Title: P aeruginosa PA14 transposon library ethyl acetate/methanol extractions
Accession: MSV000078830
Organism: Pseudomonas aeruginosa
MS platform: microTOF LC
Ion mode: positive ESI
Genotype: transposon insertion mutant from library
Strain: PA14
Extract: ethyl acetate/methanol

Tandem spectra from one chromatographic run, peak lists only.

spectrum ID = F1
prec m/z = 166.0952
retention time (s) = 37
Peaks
77.0387 177 / 79.0538 34 / 91.0545 143 / 93.0706 35 / 95.0497 55
103.0552 999 / 104.0582 66 / 105.0459 113 / 119.0722 30 / 120.0822 846
121.0866 37

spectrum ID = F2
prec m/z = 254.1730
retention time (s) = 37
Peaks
98.0560 46 / 122.0915 34 / 125.0709 105 / 154.0775 57 / 161.1084 32
167.1200 234 / 194.1257 80 / 195.1136 999 / 196.1156 122 / 197.1346 39

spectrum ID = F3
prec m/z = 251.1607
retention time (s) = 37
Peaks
80.0553 67 / 82.0521 45 / 86.0959 49 / 109.0747 57 / 110.0711 289
150.0594 57 / 154.0677 49 / 167.0600 49 / 167.1207 260 / 178.1336 151
179.1337 116 / 194.1300 112 / 195.1122 999 / 196.1101 57 / 198.0069 63
206.0971 55 / 210.0505 51 / 251.1604 69

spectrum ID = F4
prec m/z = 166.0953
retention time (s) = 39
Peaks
77.0387 158 / 79.0537 55 / 91.0538 102 / 93.0681 78 / 95.0513 92
103.0549 999 / 104.0590 106 / 105.0457 167 / 118.0670 38 / 120.0823 891
121.0877 52

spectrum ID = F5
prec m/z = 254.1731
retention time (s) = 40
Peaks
98.0606 74 / 106.0605 30 / 125.0723 107 / 154.0752 56 / 167.1192 142
168.1245 67 / 194.1219 37 / 195.1149 999 / 196.1186 108

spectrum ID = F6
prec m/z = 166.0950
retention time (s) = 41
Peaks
77.0390 160 / 78.0436 41 / 79.0538 70 / 91.0534 156 / 92.0607 34
93.0681 107 / 95.0493 48 / 103.0543 999 / 104.0566 145 / 105.0459 201
107.0473 33 / 120.0825 950 / 121.0810 36

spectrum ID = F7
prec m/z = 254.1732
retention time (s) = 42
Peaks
82.0694 32 / 122.0926 43 / 123.1333 54 / 125.0747 93 / 153.0625 35
154.0720 34 / 155.0842 31 / 166.1304 42 / 167.1199 275 / 168.1195 53
169.1259 74 / 194.1360 45 / 195.1150 999 / 196.1165 182 / 209.1554 33
214.1347 31 / 220.0983 33

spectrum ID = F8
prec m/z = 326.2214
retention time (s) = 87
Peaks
70.0661 71 / 86.0957 142 / 116.0729 176 / 124.0898 159 / 163.0881 100
183.1307 71 / 197.1018 80 / 213.1266 999 / 215.1428 54

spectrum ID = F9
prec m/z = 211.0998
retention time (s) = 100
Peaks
72.0485 91 / 84.0850 69 / 107.0510 77 / 110.0722 122 / 128.0687 89
133.0719 75 / 137.0719 75 / 138.1261 64 / 153.0642 69 / 168.0667 999
169.0758 89 / 179.0649 75 / 182.0846 97 / 183.0927 221 / 184.0961 127
196.0618 304 / 197.0693 160 / 198.8414 55

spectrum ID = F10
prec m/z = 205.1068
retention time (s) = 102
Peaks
91.0543 151 / 101.0727 49 / 104.0548 115 / 105.0780 31 / 115.0535 345
116.0661 36 / 117.0576 378 / 118.0651 846 / 119.0664 44 / 128.0549 61
130.0675 133 / 132.0814 105 / 140.0506 89 / 142.0660 276 / 143.0719 649
144.0784 599 / 145.0668 46 / 146.0606 999 / 147.0662 54 / 155.0660 35
159.0898 133 / 160.0786 148 / 170.0602 343 / 171.0459 35 / 188.0765 138

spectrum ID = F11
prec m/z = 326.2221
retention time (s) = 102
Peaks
70.0662 114 / 84.9347 54 / 86.0958 31 / 98.0583 51 / 116.0694 121
167.1423 54 / 181.1352 39 / 183.1481 43 / 190.0258 55 / 193.0957 34
195.1115 40 / 196.1231 34 / 199.0305 55 / 201.1040 39 / 213.1254 999
214.1260 76 / 219.0403 42 / 257.1497 34 / 263.0604 55 / 277.1166 42
300.1885 42

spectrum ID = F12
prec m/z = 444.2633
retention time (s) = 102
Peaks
71.0674 70 / 72.0811 75 / 74.0587 70 / 83.0597 75 / 98.0962 116
101.0727 80 / 110.0620 72 / 116.0867 75 / 129.0807 88 / 133.0737 75
140.0700 152 / 146.0575 72 / 147.0838 77 / 168.0694 137 / 170.0887 98
173.1236 80 / 175.1212 90 / 184.1098 292 / 185.0935 219 / 185.1650 191
188.0747 165 / 202.1165 114 / 212.1029 310 / 213.0932 204 / 215.1393 999
216.1473 129 / 221.1250 77 / 230.1120 741 / 231.1145 163 / 234.1324 98
244.1210 163 / 245.1207 80 / 286.1333 75 / 307.0966 75 / 309.1329 72
329.1826 95

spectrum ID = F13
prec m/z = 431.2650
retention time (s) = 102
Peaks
70.0662 92 / 86.0958 119 / 102.0555 73 / 125.0716 53 / 138.0589 63
142.1218 109 / 146.0597 168 / 148.0671 70 / 154.1071 78 / 159.0840 78
170.0608 63 / 181.0965 63 / 185.1114 66 / 187.1461 192 / 188.0679 190
189.0720 83 / 197.1272 70 / 199.1092 95 / 207.0564 63 / 216.1726 66
217.1174 999 / 218.1263 211 / 233.0585 58 / 240.0677 85 / 244.1451 53
248.1235 97 / 256.1797 66 / 258.0807 61 / 301.1057 66 / 303.1220 63
314.1286 51 / 318.1580 70 / 320.1672 75 / 326.1712 51 / 332.1560 92
402.1476 63

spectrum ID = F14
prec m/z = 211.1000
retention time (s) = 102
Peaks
70.0715 52 / 94.0482 83 / 105.0454 97 / 110.0730 61 / 143.0307 88
154.0810 124 / 155.0819 72 / 165.1049 61 / 166.0645 58 / 167.1876 39
168.0688 999 / 169.0742 102 / 170.0804 127 / 181.0783 157 / 182.0814 155
183.0947 259 / 184.0931 50 / 193.0780 74 / 196.0639 601 / 197.0680 127

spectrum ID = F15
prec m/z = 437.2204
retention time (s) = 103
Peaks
70.0639 63 / 106.0472 58 / 119.0445 63 / 136.0751 275 / 137.0721 66
152.0568 87 / 155.1216 63 / 157.0966 87 / 184.0636 53 / 188.0698 116
198.1234 66 / 203.1040 999 / 204.0979 90 / 206.1152 66 / 207.1141 193
208.1241 143 / 214.1065 69 / 217.1108 74 / 220.1170 61 / 227.0935 79
230.1098 74 / 277.1060 50 / 295.1549 90 / 309.1441 98 / 326.1367 85
363.0749 77 / 419.1965 63

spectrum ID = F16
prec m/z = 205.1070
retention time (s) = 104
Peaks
91.0543 186 / 92.0561 42 / 102.0425 34 / 104.0482 35 / 115.0561 118
116.0555 131 / 117.0597 223 / 118.0656 891 / 119.0720 45 / 120.0618 45
121.0836 36 / 130.0647 111 / 131.0724 70 / 132.0818 286 / 140.0505 36
142.0670 215 / 143.0730 535 / 144.0819 403 / 145.0824 79 / 146.0594 999
147.0645 161 / 155.0783 34 / 159.0921 195 / 160.0875 44 / 170.0585 354
171.0625 61 / 178.0261 42 / 186.0838 37 / 188.0732 107 / 189.0745 57

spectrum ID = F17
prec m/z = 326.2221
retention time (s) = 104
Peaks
70.0675 86 / 86.0973 44 / 96.0490 51 / 98.0617 47 / 116.0721 288
129.1024 58 / 147.1146 53 / 149.0303 37 / 172.0389 32 / 181.0922 50
183.1513 164 / 190.0491 51 / 191.0374 33 / 195.1024 37 / 211.1528 32
212.1463 42 / 212.9139 32 / 213.1253 999 / 214.1274 86 / 215.1335 63
238.0374 38 / 283.0471 38 / 290.1796 47 / 301.0945 40

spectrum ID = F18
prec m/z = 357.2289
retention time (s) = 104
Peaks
70.0640 153 / 72.0864 44 / 86.1016 59 / 119.0722 50 / 130.0543 178
137.0720 44 / 140.0883 45 / 141.0782 52 / 147.0767 489 / 148.0779 54
150.0513 34 / 151.0523 49 / 157.0964 50 / 170.0636 35 / 171.0958 52
176.0416 39 / 180.1157 71 / 181.0922 111 / 185.1674 59 / 186.1272 39
188.0728 74 / 189.0827 40 / 198.1279 40 / 208.1055 57 / 211.1509 49
213.0910 40 / 215.0868 81 / 220.0412 49 / 226.1189 57 / 227.1032 220
228.1030 44 / 244.1299 999 / 245.1368 107 / 247.1404 47 / 280.0952 34
284.1205 47

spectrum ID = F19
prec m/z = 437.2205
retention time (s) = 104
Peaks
70.0647 162 / 136.0773 439 / 146.0641 84 / 167.0350 68 / 173.0523 71
173.1194 55 / 185.0939 50 / 188.0664 173 / 197.1376 80 / 198.1322 61
203.1031 999 / 204.1066 55 / 206.1151 89 / 207.1148 330 / 208.1147 46
213.1320 112 / 218.0790 80 / 224.0778 73 / 229.1535 84 / 230.1152 73
244.1442 64 / 251.1445 43 / 268.0875 80 / 270.1473 52 / 285.1205 61
306.0474 82 / 320.1442 43 / 340.0602 59 / 366.1660 46 / 389.2030 48
409.1693 68

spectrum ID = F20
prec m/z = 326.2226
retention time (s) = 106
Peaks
70.0645 202 / 84.0850 30 / 86.0944 180 / 87.0980 44 / 116.0720 172
117.0844 31 / 144.0690 54 / 146.0244 41 / 148.0203 38 / 153.1116 35
154.9468 32 / 157.1762 31 / 172.0391 46 / 183.1478 46 / 190.0343 74
195.1120 36 / 205.0365 42 / 210.1239 30 / 213.1252 999 / 214.1283 124
235.0864 42 / 241.1647 37 / 246.1892 38 / 254.1430 40 / 295.1406 59

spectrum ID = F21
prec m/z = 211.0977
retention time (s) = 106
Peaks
84.0791 59 / 84.9581 63 / 86.0945 37 / 110.0710 63 / 119.0582 30
134.0590 37 / 149.8405 32 / 154.0694 36 / 168.0688 999 / 169.0717 95
171.0662 35 / 181.0749 45 / 182.0884 30 / 183.0916 335 / 184.0900 89
193.0777 36 / 196.0638 538 / 197.0625 61

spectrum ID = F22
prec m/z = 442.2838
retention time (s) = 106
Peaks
70.0633 47 / 86.0957 101 / 133.0646 91 / 140.0730 47 / 147.0770 43
156.0595 30 / 173.1320 35 / 184.1104 68 / 185.0944 33 / 185.1656 109
188.0719 46 / 212.1057 45 / 213.0889 160 / 214.0891 42 / 215.1396 354
227.1033 32 / 230.1140 999 / 231.1149 169 / 244.1313 211 / 312.7289 35
367.9853 31

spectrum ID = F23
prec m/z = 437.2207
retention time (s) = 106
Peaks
70.0648 152 / 72.0756 82 / 119.0512 73 / 136.0742 999 / 137.0749 77
146.0341 58 / 165.0801 73 / 169.1375 56 / 171.0707 51 / 184.0892 65
185.1718 48 / 200.1378 60 / 202.0992 70 / 203.1032 861 / 203.2425 60
204.1078 215 / 207.1093 358 / 208.0870 48 / 211.1179 58 / 213.0909 58
225.1188 60 / 226.1432 58 / 227.0927 51 / 228.1317 80 / 229.1533 65
230.1141 90 / 244.1234 77 / 265.0486 73 / 269.1632 51 / 279.1464 73
307.1297 82 / 366.1413 60 / 367.0932 56 / 410.4593 109 / 414.2386 73
421.2341 60

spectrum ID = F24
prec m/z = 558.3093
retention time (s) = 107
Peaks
115.0861 292 / 129.0660 108 / 133.0573 92 / 146.0573 200 / 147.0758 115
148.0591 99 / 181.1349 95 / 183.1478 105 / 186.1619 115 / 188.0683 756
198.1200 332 / 201.1218 89 / 205.0996 292 / 224.9085 85 / 226.1200 999
227.0790 105 / 243.1061 194 / 244.1013 237 / 261.1133 250 / 277.0631 89
298.1753 82 / 312.1656 85 / 323.4024 82 / 324.1364 82 / 327.1384 115
333.1372 95 / 334.3949 161 / 340.6744 89 / 341.1495 161 / 356.6901 131
358.1743 509 / 359.1742 155 / 365.1419 108 / 409.2130 95 / 473.3393 108
534.2119 95

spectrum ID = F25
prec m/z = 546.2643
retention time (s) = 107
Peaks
70.0661 113 / 119.0842 120 / 142.0803 69 / 147.0758 81 / 148.0591 79
155.0817 65 / 157.0964 537 / 167.0713 67 / 172.1143 69 / 181.1006 134
185.0932 831 / 187.1071 521 / 188.1150 65 / 199.0692 85 / 202.1174 67
203.0972 87 / 208.1146 65 / 213.0957 79 / 215.1393 261 / 230.1113 334
235.0928 760 / 236.0969 95 / 244.1373 99 / 245.0750 99 / 256.1283 65
280.1377 69 / 282.7896 87 / 284.1176 65 / 302.0964 73 / 308.1806 71
314.1411 103 / 331.1625 148 / 332.1417 999 / 333.1403 188 / 334.1501 124
340.6949 67

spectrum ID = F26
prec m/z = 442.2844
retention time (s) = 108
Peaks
70.0649 86 / 86.0959 138 / 133.0621 35 / 147.0801 57 / 173.1271 40
184.1071 49 / 185.1662 192 / 197.1201 35 / 213.0911 239 / 214.0876 39
230.1148 999 / 231.1196 118 / 244.1311 114

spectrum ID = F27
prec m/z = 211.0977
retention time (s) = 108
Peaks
70.0663 54 / 167.9658 31 / 168.0685 999 / 169.0729 116 / 181.0750 45
182.0870 57 / 183.0925 384 / 184.0975 47 / 192.0700 42 / 193.0783 52
196.0630 446 / 197.0742 51 / 198.0698 33

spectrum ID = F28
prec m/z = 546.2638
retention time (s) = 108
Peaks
70.0663 59 / 110.0688 42 / 119.0794 39 / 140.0659 51 / 147.0762 41
148.0579 124 / 155.0865 39 / 157.0980 292 / 167.0826 57 / 169.0957 65
170.0806 61 / 184.9556 49 / 185.0928 595 / 186.0959 70 / 187.1105 355
188.1124 58 / 189.1222 39 / 203.1019 60 / 211.1421 59 / 215.1444 221
216.1068 51 / 217.0848 92 / 227.0698 39 / 230.1184 108 / 235.0948 592
236.0911 60 / 259.0822 57 / 277.1064 54 / 310.1427 44 / 312.1515 58
314.1367 133 / 316.1997 51 / 331.1519 51 / 332.1459 999 / 333.1516 119
409.2089 48

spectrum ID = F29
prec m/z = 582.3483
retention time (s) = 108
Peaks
70.0683 56 / 84.0794 168 / 106.0473 61 / 129.1018 999 / 167.0818 88
169.1276 119 / 195.1113 208 / 199.1117 91 / 212.1095 91 / 215.1393 898
216.1470 119 / 222.1171 58 / 223.0681 58 / 229.1046 61 / 239.1504 122
240.1326 303 / 244.1648 63 / 245.1315 58 / 250.1158 73 / 277.0639 58
323.1627 66 / 325.2318 69 / 326.2068 88 / 339.6966 66 / 343.2337 190
351.1664 201 / 352.1554 54 / 354.1767 68 / 368.1826 112 / 422.2323 63
465.2473 296 / 466.2479 68 / 467.2371 85 / 483.2529 59 / 536.3221 98
564.3103 64

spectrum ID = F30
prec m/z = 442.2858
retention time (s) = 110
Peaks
70.0656 98 / 86.0972 144 / 133.0613 61 / 147.0787 37 / 173.1304 56
185.1654 147 / 213.0893 240 / 230.1160 999 / 231.1195 122 / 244.1308 155

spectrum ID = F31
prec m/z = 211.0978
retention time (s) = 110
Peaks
167.0643 39 / 168.0695 999 / 169.0746 119 / 181.0796 37 / 182.0811 59
183.0922 284 / 184.0946 61 / 196.0640 359 / 197.0670 82

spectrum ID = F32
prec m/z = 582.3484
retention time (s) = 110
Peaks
84.0816 142 / 86.0960 50 / 126.0647 42 / 129.1021 999 / 130.1114 73
167.0840 173 / 180.0767 44 / 195.1116 51 / 209.1373 51 / 212.1008 138
213.1208 50 / 215.1395 908 / 216.1474 91 / 221.0973 59 / 225.1274 111
240.1360 513 / 245.1318 75 / 251.1554 42 / 259.0858 44 / 265.0704 45
266.1508 42 / 267.1395 69 / 283.1124 50 / 308.1931 67 / 325.2263 56
326.2234 67 / 333.1619 66 / 343.2348 230 / 351.1685 153 / 353.1613 76
368.1889 201 / 465.2481 172 / 484.2615 59 / 536.3192 46 / 564.3072 70
565.3006 98

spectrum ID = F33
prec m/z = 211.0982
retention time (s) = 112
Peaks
168.0701 999 / 169.0734 94 / 181.0765 52 / 182.0868 58 / 183.0942 353
184.0981 67 / 193.0766 34 / 196.0641 394 / 197.0700 95

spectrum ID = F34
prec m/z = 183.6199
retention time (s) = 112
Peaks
59.9952 72 / 83.0600 114 / 93.0457 314 / 109.9584 48 / 110.0742 999
154.0746 78 / 156.0763 57 / 157.0652 99

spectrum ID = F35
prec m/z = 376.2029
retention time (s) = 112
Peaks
84.0855 80 / 86.0961 182 / 97.0640 74 / 116.0766 74 / 125.0735 272
126.0506 88 / 136.0746 184 / 153.1002 248 / 155.0854 105 / 156.0842 94
165.1056 83 / 167.0803 99 / 178.9380 83 / 181.1152 187 / 183.1488 248
186.0064 121 / 199.0702 94 / 200.1389 99 / 201.1165 138 / 211.1426 110
218.1083 77 / 220.1368 127 / 227.0696 113 / 229.1588 672 / 230.1755 135
239.1439 999 / 240.1476 138 / 262.1422 77 / 275.1371 88 / 295.1860 88
308.0816 107 / 312.1949 503 / 313.1962 176 / 319.1087 83 / 353.1857 85
358.1917 105

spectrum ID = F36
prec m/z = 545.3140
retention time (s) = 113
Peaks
119.0816 146 / 140.0728 88 / 147.0766 53 / 153.1007 78 / 159.0766 30
181.0931 46 / 185.0970 71 / 195.0820 100 / 196.0791 31 / 199.1062 41
202.1180 52 / 203.0988 32 / 208.0744 32 / 212.0997 56 / 213.0916 60
215.1409 999 / 216.1422 84 / 230.1167 705 / 231.1105 85 / 244.1340 38
252.0960 35 / 268.1190 92 / 272.1638 68 / 286.1388 41 / 298.1688 62
299.1774 36 / 313.1560 36 / 316.1892 239 / 317.1902 31 / 331.1661 190
409.2123 96 / 446.1620 32

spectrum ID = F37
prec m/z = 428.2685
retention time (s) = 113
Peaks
70.0650 90 / 84.0446 32 / 86.0978 69 / 112.0911 32 / 115.0908 37
120.0764 30 / 129.0088 39 / 130.0550 30 / 136.0746 33 / 147.0785 437
148.0799 87 / 157.1326 86 / 177.1012 34 / 183.1488 73 / 185.1337 62
187.0859 35 / 192.0440 30 / 193.1408 33 / 197.1206 46 / 215.1532 34
217.1282 122 / 226.1253 66 / 227.1031 178 / 229.1467 41 / 231.1174 32
233.0777 36 / 241.0506 34 / 244.1312 999 / 245.1365 151 / 250.1352 60
270.1486 34 / 283.1342 43 / 314.1776 41 / 331.6749 37

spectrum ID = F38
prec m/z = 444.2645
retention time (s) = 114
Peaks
70.0643 197 / 84.0387 32 / 86.0987 155 / 87.0509 37 / 116.0370 36
130.0531 108 / 133.0608 71 / 147.0766 670 / 148.0789 80 / 156.1002 38
161.1817 34 / 169.1360 108 / 173.1285 459 / 175.1303 32 / 185.1685 130
186.1667 54 / 197.1290 91 / 198.1269 68 / 201.1320 41 / 213.0891 231
214.0887 48 / 215.1345 38 / 227.1040 187 / 228.1162 34 / 229.1240 60
230.1166 847 / 231.1161 210 / 235.1595 32 / 244.1321 999 / 245.1365 140
293.1635 31 / 326.1610 32

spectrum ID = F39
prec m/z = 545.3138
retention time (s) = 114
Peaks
119.0829 131 / 171.1134 30 / 181.0963 44 / 186.0906 46 / 195.0762 212
199.1085 44 / 202.1148 39 / 212.1133 38 / 213.0917 61 / 215.1418 999
216.1420 117 / 230.1133 611 / 231.1169 130 / 244.1371 35 / 252.1001 36
298.1767 64 / 303.1762 33 / 316.1859 132 / 317.2012 37 / 331.1617 70
332.1671 62 / 409.2086 38

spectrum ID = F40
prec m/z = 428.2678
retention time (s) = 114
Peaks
70.0660 207 / 86.0961 51 / 130.0507 145 / 147.0767 425 / 157.1359 66
158.1374 31 / 166.1063 30 / 167.0688 37 / 180.0738 35 / 183.1480 86
185.1641 35 / 211.1426 86 / 217.1236 86 / 226.1125 37 / 227.1019 233
229.1609 30 / 244.1315 999 / 245.1329 258 / 314.1733 52 / 315.1874 32
